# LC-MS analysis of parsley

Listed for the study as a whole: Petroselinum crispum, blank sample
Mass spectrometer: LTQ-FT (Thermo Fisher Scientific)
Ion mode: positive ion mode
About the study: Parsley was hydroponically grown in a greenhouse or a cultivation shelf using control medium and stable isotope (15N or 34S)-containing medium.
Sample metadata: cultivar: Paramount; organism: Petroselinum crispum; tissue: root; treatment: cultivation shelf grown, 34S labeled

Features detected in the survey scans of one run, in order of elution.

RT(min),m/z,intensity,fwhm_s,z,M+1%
74.77,755.4143,9.4e4,17,1,40
74.77,300.1956,3.3e4,10,1,19
74.80,397.1887,5.7e4,19,1,21
74.82,614.3308,3.0e4,30,-,-
74.82,552.8986,2.7e4,30,-,-
74.88,718.3533,2.8e4,22,1,38
74.90,614.3123,3.6e4,9,-,-
74.96,847.4346,3.8e4,12,-,-
74.98,614.2828,3.1e4,11,-,-
75.03,568.2487,6.1e4,24,1,31
75.03,552.8728,4.1e4,7,-,-
75.03,691.0813,3.6e4,14,-,-
75.03,452.2770,3.3e4,18,1,23
75.03,233.0443,3.2e4,19,-,-
75.05,614.3048,5.2e4,14,-,-
75.05,691.0923,4.2e4,20,-,-
75.05,502.6172,2.9e4,16,-,-
75.08,552.8816,4.5e4,13,-,-
75.08,650.2230,4.1e4,18,1,37
75.08,253.0858,4.1e4,20,-,-
75.13,431.2062,9.6e4,23,1,31
75.13,614.3148,5.6e4,8,-,-
75.13,691.1010,4.9e4,22,-,-
75.13,552.8883,4.7e4,6,-,-
75.13,502.6239,3.0e4,9,-,-
75.13,1127.6374,2.9e4,43,-,-
75.15,489.2094,6.5e4,19,1,31
75.15,505.1832,2.9e4,17,1,27
75.17,484.2539,7.6e4,22,1,29
75.17,955.4299,5.3e4,16,1,60
75.20,950.4746,5.4e4,17,1,69
75.20,203.0338,4.5e4,18,-,-
75.22,614.3260,6.1e4,6,-,-
75.22,552.8951,5.5e4,6,-,-
75.22,691.1130,5.0e4,10,-,-
75.22,682.2167,3.2e4,13,2,66
75.22,502.6324,2.9e4,7,-,-
75.22,789.8399,2.9e4,12,-,-
75.27,552.8813,3.4e4,16,-,-
75.27,573.1753,2.7e4,13,1,29
75.27,592.1484,2.7e4,15,2,89
75.27,477.6059,2.7e4,10,2,39
75.29,614.2985,4.1e4,13,-,-
75.29,552.8713,3.2e4,11,-,-
75.29,691.0792,3.2e4,10,-,-
75.40,751.2359,7.2e4,23,1,44
75.40,767.2104,3.5e4,22,1,47
75.43,323.1277,3.2e4,13,1,21
75.43,691.0636,3.0e4,11,-,-
75.46,355.1174,3.0e4,11,-,-
75.49,711.2434,7.8e4,18,1,40
75.49,435.2487,7.2e4,19,1,18
75.49,391.2589,3.7e4,20,1,22
75.49,614.3342,3.3e4,5,-,-
75.49,373.1280,2.8e4,18,-,-
75.49,691.1233,2.7e4,15,-,-
75.65,598.2592,8.7e4,18,1,35
75.69,956.3497,3.6e4,16,1,59
75.79,719.5108,8.6e4,17,1,43
75.79,627.2226,4.1e4,17,1,43
75.79,253.0859,3.3e4,62,-,-
75.90,517.3371,9.8e4,19,1,30
75.90,355.2843,8.7e4,19,1,24
75.90,518.3241,6.5e4,21,1,31
75.90,1374.8011,3.4e4,15,1,78
75.90,717.3463,3.2e4,21,1,45
75.90,698.3636,2.9e4,13,2,77
75.94,701.3723,7.6e4,21,1,34
76.01,1077.5641,5.6e4,17,1,68
76.04,1130.6121,3.3e4,13,1,59
76.10,453.2306,4.3e4,12,-,-
76.16,614.3088,4.1e4,30,-,-
76.16,552.8795,3.5e4,30,-,-
76.16,691.1007,3.2e4,44,-,-
76.19,671.2723,5.2e4,19,2,81
76.19,457.1831,3.6e4,12,-,-
76.19,679.2583,3.5e4,19,2,82
76.21,874.4015,7.4e4,15,1,57
76.21,1231.5497,5.4e4,12,1,69
76.21,614.3169,5.1e4,33,-,-
76.21,552.8873,4.0e4,31,-,-
76.21,435.1935,3.9e4,20,1,20
76.21,891.3784,3.7e4,20,1,56
76.21,473.1573,3.0e4,30,1,26
76.21,502.6252,2.7e4,33,-,-
76.21,888.3704,2.7e4,19,2,106
76.24,851.3860,6.5e4,15,1,51
76.24,1249.5593,6.1e4,15,1,76
76.24,1267.5696,3.0e4,13,1,75
76.27,458.2174,8.4e4,19,1,29
76.27,474.6881,3.3e4,19,2,43
76.27,1337.4981,2.8e4,15,1,94
76.29,956.3506,2.7e4,19,1,51
76.32,691.1114,4.1e4,20,-,-
76.32,614.3261,4.0e4,13,-,-
76.32,552.8949,3.2e4,29,-,-
76.35,702.3590,7.4e4,19,1,34
76.35,1166.4963,3.1e4,16,1,62
76.41,732.3014,4.2e4,20,1,43
76.71,815.2696,5.5e4,17,1,51
